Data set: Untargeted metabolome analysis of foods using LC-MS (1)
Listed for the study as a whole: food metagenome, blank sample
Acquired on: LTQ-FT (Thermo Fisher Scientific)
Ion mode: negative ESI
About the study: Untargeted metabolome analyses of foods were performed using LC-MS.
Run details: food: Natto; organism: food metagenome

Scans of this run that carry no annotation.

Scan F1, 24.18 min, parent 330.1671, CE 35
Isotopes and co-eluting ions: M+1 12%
[
127.9159;6123
146.0656;714
201.1293;10000
223.0750;7715
229.2822;467
243.2556;841
268.1251;455
285.1104;535
286.1894;7734
300.2627;3853
312.2886;1088
]

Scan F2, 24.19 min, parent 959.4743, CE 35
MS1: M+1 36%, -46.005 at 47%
[
597.7658;464
682.5644;435
798.8967;463
831.1227;457
916.6273;2600
918.6230;1206
923.9146;631
924.7365;757
930.4597;421
933.1679;498
942.3774;10000
943.7116;844
]

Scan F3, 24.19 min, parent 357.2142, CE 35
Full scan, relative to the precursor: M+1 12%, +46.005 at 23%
[
126.9495;3259
128.0276;1240
145.0638;3335
146.0685;824
211.1823;10000
240.2610;444
242.2735;695
295.1689;410
313.2879;3689
338.6620;521
339.3195;4680
]

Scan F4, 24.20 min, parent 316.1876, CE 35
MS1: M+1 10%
[
103.9805;439
229.2460;1738
254.3046;839
272.2141;953
286.1844;10000
298.1444;2069
]

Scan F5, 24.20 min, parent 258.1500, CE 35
[
87.8760;8809
130.0282;2788
145.0559;718
169.0067;10000
183.1783;914
196.0947;506
197.0151;424
214.1909;9360
215.1048;706
240.0880;3428
]

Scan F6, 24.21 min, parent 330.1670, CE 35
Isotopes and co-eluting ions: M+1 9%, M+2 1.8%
[
128.0555;5742
146.1561;526
201.1213;10000
223.0793;7656
243.1662;753
268.1876;593
286.1914;7593
300.1935;3965
312.1728;1414
]

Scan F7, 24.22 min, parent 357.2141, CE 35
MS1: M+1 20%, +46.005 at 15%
[
116.0582;515
126.9930;3572
128.0326;757
144.9827;4031
146.0494;641
211.1833;10000
240.2293;568
242.2351;649
295.3131;419
313.3658;3386
339.2246;5298
]

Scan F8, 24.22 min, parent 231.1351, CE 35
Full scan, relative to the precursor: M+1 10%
[
187.0658;10000
]

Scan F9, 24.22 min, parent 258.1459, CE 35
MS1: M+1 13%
[
87.9038;6826
130.0576;1561
145.0275;780
169.0175;10000
183.0972;737
214.1657;7754
240.1525;2489
241.2290;950
]

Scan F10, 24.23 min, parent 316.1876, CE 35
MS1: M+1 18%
[
103.9621;505
229.2646;1941
254.3120;961
272.1344;1375
286.1945;10000
298.1432;2209
]

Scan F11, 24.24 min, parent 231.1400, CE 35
[
187.0527;10000
]

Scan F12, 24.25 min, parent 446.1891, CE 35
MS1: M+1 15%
[
358.2215;490
383.2323;405
401.3456;2467
402.3329;1266
410.1258;554
415.2151;935
427.2484;2231
428.2587;10000
429.3405;477
]

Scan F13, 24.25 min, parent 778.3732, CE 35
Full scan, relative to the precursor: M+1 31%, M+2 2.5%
[
585.4147;2357
629.3912;1394
647.4300;1073
660.4573;481
673.4870;460
690.4033;1110
691.4680;1801
704.4557;2157
716.4257;404
734.4770;10000
748.3369;1938
760.3234;5166
]

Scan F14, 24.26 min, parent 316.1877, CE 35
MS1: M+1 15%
[
103.8742;441
201.1499;555
229.1485;2019
254.2100;1020
272.1872;1247
286.1585;10000
298.1570;2551
]

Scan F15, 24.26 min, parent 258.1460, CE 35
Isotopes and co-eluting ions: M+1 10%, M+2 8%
[
87.8811;7681
130.0501;2698
143.1407;512
145.0533;945
169.0583;10000
183.1076;549
186.0300;486
196.2289;637
197.1283;629
214.2124;8467
240.1537;4119
241.1886;717
]

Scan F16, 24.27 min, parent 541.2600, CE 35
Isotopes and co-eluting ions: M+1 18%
[
214.1371;3423
229.1446;3215
264.2603;530
311.1816;8457
407.4030;3354
425.2905;9443
426.2616;10000
479.3829;1302
496.3248;920
497.4351;2474
511.4697;6123
522.2817;2174
523.3316;3843
524.4554;770
]

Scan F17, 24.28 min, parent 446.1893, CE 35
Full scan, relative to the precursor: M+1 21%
[
215.0512;604
316.2138;959
330.1759;448
340.2159;405
358.3157;774
383.2531;1329
397.3504;648
401.2365;10000
402.3293;1392
415.4056;2776
427.2532;8862
428.3232;9058
429.2764;663
]

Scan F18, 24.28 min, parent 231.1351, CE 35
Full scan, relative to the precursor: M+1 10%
[
187.0780;10000
]

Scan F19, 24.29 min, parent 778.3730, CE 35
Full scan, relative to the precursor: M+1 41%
[
585.4344;2343
629.3548;1250
647.4920;701
673.4000;837
690.3456;980
691.4349;1473
704.5272;1627
716.3846;620
734.4442;10000
748.4249;2233
760.3784;2834
]

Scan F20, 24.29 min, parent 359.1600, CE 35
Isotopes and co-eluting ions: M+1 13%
[
126.9210;568
127.9984;850
145.0292;856
211.1920;1082
212.1472;1920
223.0702;467
229.1500;980
240.2628;1020
244.1543;1089
258.2164;1060
315.2648;7700
340.2700;2527
341.2762;10000
]

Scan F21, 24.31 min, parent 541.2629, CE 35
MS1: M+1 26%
[
214.1841;3684
229.0948;3223
264.1343;570
311.1746;7651
328.3101;455
407.4171;3635
425.3024;9849
426.2781;10000
479.4214;603
496.5014;684
497.4494;1937
511.4267;2437
522.2769;1036
523.2740;1976
524.2034;925
]

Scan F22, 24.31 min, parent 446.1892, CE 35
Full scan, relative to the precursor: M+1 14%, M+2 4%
[
401.2299;2864
402.2613;980
410.3250;415
415.2950;717
416.3554;406
427.3065;2825
428.2580;10000
]

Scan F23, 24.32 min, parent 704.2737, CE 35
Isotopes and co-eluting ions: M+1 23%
[
428.2878;1886
557.2922;1119
668.2980;1891
685.4600;1672
686.3473;10000
]

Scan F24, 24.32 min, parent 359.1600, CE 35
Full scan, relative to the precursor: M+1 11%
[
127.0276;748
128.0399;942
145.0786;736
146.0927;498
211.1611;1315
212.2398;2411
223.0382;601
229.1994;811
240.1784;491
244.1770;1464
258.2336;580
315.3170;6406
340.2608;2157
341.1870;10000
]

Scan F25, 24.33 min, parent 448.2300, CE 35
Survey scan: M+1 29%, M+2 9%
[
126.9286;457
164.1261;840
223.0572;552
241.2489;1534
275.2039;753
283.2439;7988
288.1195;410
301.1234;442
319.2963;482
332.2914;1945
402.3003;634
403.3911;2478
406.3666;2805
417.3995;659
429.2719;5151
430.2336;802
431.2384;10000
432.2069;975
]

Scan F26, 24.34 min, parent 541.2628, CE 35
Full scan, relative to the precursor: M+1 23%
[
214.2472;3237
229.2118;2827
264.1895;595
311.1815;8062
407.3289;2632
425.2969;10000
426.2733;8789
479.3458;931
497.3507;1366
511.4846;1780
522.3253;674
523.3651;1406
524.3376;520
]

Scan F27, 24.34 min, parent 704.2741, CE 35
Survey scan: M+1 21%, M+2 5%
[
428.3345;2010
557.3608;1005
668.3303;1689
686.2499;10000
]

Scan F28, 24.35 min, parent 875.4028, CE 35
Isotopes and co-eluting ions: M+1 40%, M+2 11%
[
693.4687;714
827.4149;634
857.4272;10000
]

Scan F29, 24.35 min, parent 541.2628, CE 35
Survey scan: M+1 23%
[
214.1486;3401
229.1426;3049
264.2124;515
273.1980;840
311.1881;6660
312.3027;1300
407.3373;2537
408.4202;847
425.3177;9390
426.3058;10000
427.2433;2783
479.2693;887
497.3185;1083
498.4179;581
511.4387;1376
523.3226;851
524.3214;1198
]

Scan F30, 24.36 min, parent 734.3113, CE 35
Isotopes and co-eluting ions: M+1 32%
[
370.2873;2004
395.2449;565
427.3294;5112
439.2462;809
457.2728;10000
554.3109;729
629.2654;573
647.3411;2910
673.4639;898
686.3610;645
689.4453;408
704.4000;6191
715.4863;1814
716.3860;5674
717.3697;1157
]

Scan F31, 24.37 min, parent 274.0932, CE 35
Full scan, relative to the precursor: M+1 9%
[
88.9752;10000
99.9445;454
142.0063;1665
154.0289;846
166.0306;1350
184.0030;900
202.0408;2078
230.0779;1195
232.0954;8125
244.1842;1024
256.1126;889
]

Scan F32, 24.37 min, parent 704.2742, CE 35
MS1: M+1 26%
[
428.2823;1737
557.3561;1057
668.3593;1515
686.2729;10000
]

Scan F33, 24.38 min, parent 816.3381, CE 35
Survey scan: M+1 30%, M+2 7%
[
683.3735;1113
700.5993;406
701.4123;680
780.4440;757
798.3239;10000
]

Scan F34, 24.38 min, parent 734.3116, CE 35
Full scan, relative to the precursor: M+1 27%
[
370.3036;2241
395.3351;751
427.3741;4924
439.2353;715
457.3122;10000
554.3704;650
629.3441;469
647.4522;3262
673.3696;1237
686.3812;565
699.3977;502
704.4147;6387
715.3440;1251
716.3740;5317
717.3683;957
]

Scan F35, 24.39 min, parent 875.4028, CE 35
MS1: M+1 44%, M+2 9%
[
693.4777;737
827.4163;770
856.8491;1263
857.4736;10000
]

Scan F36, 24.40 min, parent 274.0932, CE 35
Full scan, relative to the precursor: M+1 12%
[
88.9439;10000
99.9841;572
142.0247;1807
154.0618;1014
165.9099;976
183.8891;1208
202.0559;2357
230.1382;1848
232.0501;8052
244.0780;1109
256.1169;1346
]

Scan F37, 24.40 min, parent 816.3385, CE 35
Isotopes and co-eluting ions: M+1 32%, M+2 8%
[
683.4495;1450
701.4476;856
780.4362;782
798.3000;10000
]

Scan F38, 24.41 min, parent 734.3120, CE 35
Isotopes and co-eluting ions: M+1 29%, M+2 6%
[
370.2783;2144
395.2859;638
427.2758;4490
439.2202;614
457.2842;10000
554.2907;852
647.3957;3252
673.3885;873
686.3321;616
699.3837;565
704.3817;6265
715.3243;1069
716.3372;5366
717.3224;1259
]

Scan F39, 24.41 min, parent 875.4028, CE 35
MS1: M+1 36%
[
693.4067;707
827.5347;667
857.3956;10000
]

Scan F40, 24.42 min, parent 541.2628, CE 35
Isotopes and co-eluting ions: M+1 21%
[
214.1694;2852
229.0578;3020
230.2397;417
264.1764;492
273.1623;499
311.2147;6489
312.2150;1362
407.3579;2272
408.3741;684
425.3427;8721
426.2923;10000
427.2994;2242
479.2968;797
497.3744;1130
498.3659;468
511.4144;908
523.2852;869
524.2721;958
]

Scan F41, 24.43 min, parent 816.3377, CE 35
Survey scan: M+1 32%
[
683.3995;1486
701.5317;803
780.4074;667
798.3602;10000
]

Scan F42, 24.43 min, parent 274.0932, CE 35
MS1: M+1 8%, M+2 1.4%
[
88.9377;10000
130.1006;428
142.0377;2152
154.0163;1090
166.0816;1206
184.0271;1122
202.0836;2438
230.1795;1851
232.1388;7964
244.1370;614
256.1902;1224
]

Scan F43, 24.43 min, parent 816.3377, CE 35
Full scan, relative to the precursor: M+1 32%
[
683.3433;1285
684.4871;424
701.3986;982
780.3145;724
798.3702;10000
799.3555;4409
]

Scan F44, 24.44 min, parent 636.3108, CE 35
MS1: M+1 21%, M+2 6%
[
251.0009;474
340.2250;1409
392.3026;447
409.2699;655
444.3211;790
460.3135;444
461.3252;1091
531.3082;462
549.4346;3638
572.4142;407
576.4449;445
588.3097;421
589.3672;553
594.4693;2588
602.3270;1058
606.3915;10000
617.3499;1089
618.3775;6602
619.3566;2612
]

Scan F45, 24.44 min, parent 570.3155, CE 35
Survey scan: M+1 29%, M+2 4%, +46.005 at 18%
[
268.2875;411
275.1718;1388
285.3154;578
301.2073;470
345.3889;429
370.3687;507
387.2918;5610
388.4094;705
405.2421;1450
454.4643;589
526.4993;1340
528.4582;1519
551.3178;602
552.3290;953
553.4418;10000
]

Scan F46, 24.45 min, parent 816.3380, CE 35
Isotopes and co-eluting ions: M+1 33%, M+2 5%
[
683.3541;1285
684.4671;514
701.3478;1025
780.3337;764
798.3959;10000
799.4549;4460
]

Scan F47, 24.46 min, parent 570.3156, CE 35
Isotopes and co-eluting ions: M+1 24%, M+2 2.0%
[
189.0610;626
231.1940;406
268.2119;521
275.2524;1418
285.2925;552
301.1840;422
370.2832;481
387.3085;5762
388.3074;547
405.3312;1235
454.3115;692
484.4677;404
526.3758;1077
528.4081;1729
551.3835;652
552.4206;1285
553.4432;10000
]

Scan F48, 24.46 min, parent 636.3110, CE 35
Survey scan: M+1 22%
[
251.1600;406
340.2588;1287
379.3107;470
409.2496;702
443.4055;486
444.4159;429
461.3038;1180
531.4066;404
547.3785;447
549.3521;3865
576.5244;505
588.3855;456
589.4272;646
592.4503;412
594.4575;2468
600.2775;409
602.3005;836
606.3896;10000
617.3275;1014
618.3244;6060
619.3467;2700
]

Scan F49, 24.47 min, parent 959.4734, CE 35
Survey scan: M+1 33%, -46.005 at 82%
[
683.4052;567
756.2160;681
830.5699;654
841.3404;478
855.2869;610
897.7752;482
915.2968;1372
923.4528;741
940.8826;2676
941.6028;10000
942.4683;917
]

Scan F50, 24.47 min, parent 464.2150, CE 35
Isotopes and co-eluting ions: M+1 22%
[
144.9612;569
166.0069;672
179.1094;1996
184.1172;2206
217.0687;832
274.2741;707
278.3123;882
318.2020;10000
336.2385;541
420.3095;1603
446.2489;4841
]

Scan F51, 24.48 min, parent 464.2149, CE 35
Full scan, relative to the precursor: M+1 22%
[
145.0760;604
166.0162;421
179.1254;2190
184.0238;2262
216.9957;850
274.2208;718
278.3140;583
314.2654;480
318.1773;10000
336.2220;598
402.3050;518
420.3057;1783
446.3030;4485
]
